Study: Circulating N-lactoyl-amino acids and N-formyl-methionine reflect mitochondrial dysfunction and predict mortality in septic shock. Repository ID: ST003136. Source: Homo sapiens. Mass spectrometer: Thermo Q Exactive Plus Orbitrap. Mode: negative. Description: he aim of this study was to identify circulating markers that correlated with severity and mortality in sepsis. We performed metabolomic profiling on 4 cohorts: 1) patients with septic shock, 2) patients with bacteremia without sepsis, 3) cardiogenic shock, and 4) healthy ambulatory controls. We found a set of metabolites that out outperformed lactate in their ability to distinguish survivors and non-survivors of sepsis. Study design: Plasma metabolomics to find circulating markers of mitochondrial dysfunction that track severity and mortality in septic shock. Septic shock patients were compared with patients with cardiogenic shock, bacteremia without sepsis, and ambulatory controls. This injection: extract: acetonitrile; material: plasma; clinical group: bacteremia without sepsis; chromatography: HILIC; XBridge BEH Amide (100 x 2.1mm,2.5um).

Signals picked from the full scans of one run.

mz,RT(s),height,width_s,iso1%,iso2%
210.044,161,6.2e5,12,-,-
213.008,161,6.2e5,19,-,-
484.284,161,6.0e5,20,-,-
219.124,161,5.3e5,13,-,-
155.035,161,4.3e5,13,-,-
470.289,161,2.7e5,16,-,-
588.249,161,2.3e5,7,-,-
150.056,161,1.9e5,13,-,-
663.360,161,1.7e5,14,-,-
407.281,161,1.4e5,16,-,-
171.066,161,1.4e5,19,-,-
161.082,161,1.3e5,19,-,-
251.114,161,1.2e5,7,-,-
491.194,161,1.1e5,5,-,-
158.046,161,8.8e4,13,-,-
425.182,161,8.7e4,16,-,-
179.028,162,4.4e5,18,-,-
140.047,162,3.8e5,12,-,-
117.051,162,2.8e5,7,-,-
137.036,162,2.2e5,10,-,-
71.050,162,1.8e5,25,-,-
222.041,162,1.7e5,10,-,-
87.035,162,1.3e5,16,-,-
113.996,162,8.2e4,11,-,-
128.035,163,3.1e5,28,-,-
164.005,163,1.6e5,19,-,-
213.017,163,1.3e5,11,-,-
375.181,165,4.5e5,24,24,-
165.078,165,3.1e5,13,-,-
117.052,165,2.4e5,11,-,-
259.100,165,2.3e5,11,-,-
367.153,165,2.2e5,17,-,-
485.287,165,1.9e5,16,-,-
169.012,165,1.8e5,23,-,-
486.280,165,1.6e5,23,-,-
165.092,165,1.4e5,24,-,-
90.022,165,1.4e5,12,-,-
204.051,165,1.2e5,12,-,-
96.970,165,1.1e5,10,-,-
205.035,165,9.4e4,16,-,-
233.104,165,9.4e4,11,-,-
369.150,165,8.2e4,7,-,-
102.064,165,6.9e4,38,-,-
353.107,165,6.6e4,7,-,-
561.315,165,6.5e4,11,-,-
511.302,166,7.8e5,19,29,7
197.022,166,4.2e5,7,-,-
257.078,166,3.8e5,12,15,-
757.385,166,1.8e5,12,48,-
227.087,166,1.6e5,12,-,-
199.019,166,1.6e5,7,-,-
558.305,166,1.2e5,17,-,-
548.232,166,1.1e5,34,-,-
258.103,166,8.2e4,6,-,-
327.077,166,8.0e4,24,-,-
589.263,166,7.6e4,5,-,-
162.049,166,7.4e4,30,-,-
706.392,166,6.4e4,8,-,-
441.176,166,6.4e4,13,-,-
137.083,166,6.4e4,6,-,-
293.055,167,3.4e5,11,-,-
394.172,167,2.4e5,17,-,-
117.097,167,1.8e5,24,-,-
199.038,167,1.6e5,11,-,-
295.052,167,1.1e5,10,-,-
118.041,167,9.1e4,30,-,-
125.036,167,7.3e4,16,-,-
293.621,167,7.3e4,8,-,-
119.060,168,2.6e5,25,-,-
200.017,168,2.4e5,16,-,-
197.007,168,2.0e5,17,-,-
117.014,168,2.0e5,23,-,-
210.088,168,1.5e5,12,-,-
320.074,168,8.8e4,8,-,-
117.099,169,1.4e5,13,-,-
249.062,169,9.6e4,12,-,-
252.072,169,6.1e4,8,-,-
100.012,171,2.3e5,25,-,-
163.061,171,2.2e5,11,-,-
637.349,171,1.6e5,18,61,-
424.152,171,1.3e5,12,-,-
340.104,171,1.2e5,8,-,-
436.136,171,1.2e5,7,-,-
143.108,172,8.3e5,11,-,-
229.002,172,3.8e5,24,-,-
117.060,172,2.8e5,24,-,-
290.071,172,2.7e5,14,-,-
627.365,172,1.2e5,14,51,-
510.234,172,1.2e5,11,24,-
199.059,172,1.1e5,19,-,-
223.082,172,7.4e4,10,-,-
357.110,173,2.3e5,16,26,-
379.091,173,9.5e4,7,-,-
135.056,173,9.1e4,29,-,-
291.059,173,8.4e4,11,-,-
203.027,173,7.5e4,14,-,-
227.054,173,7.4e4,13,-,-
200.033,174,1.7e5,19,-,-
288.049,174,1.3e5,11,-,-
649.347,174,8.0e4,14,-,-
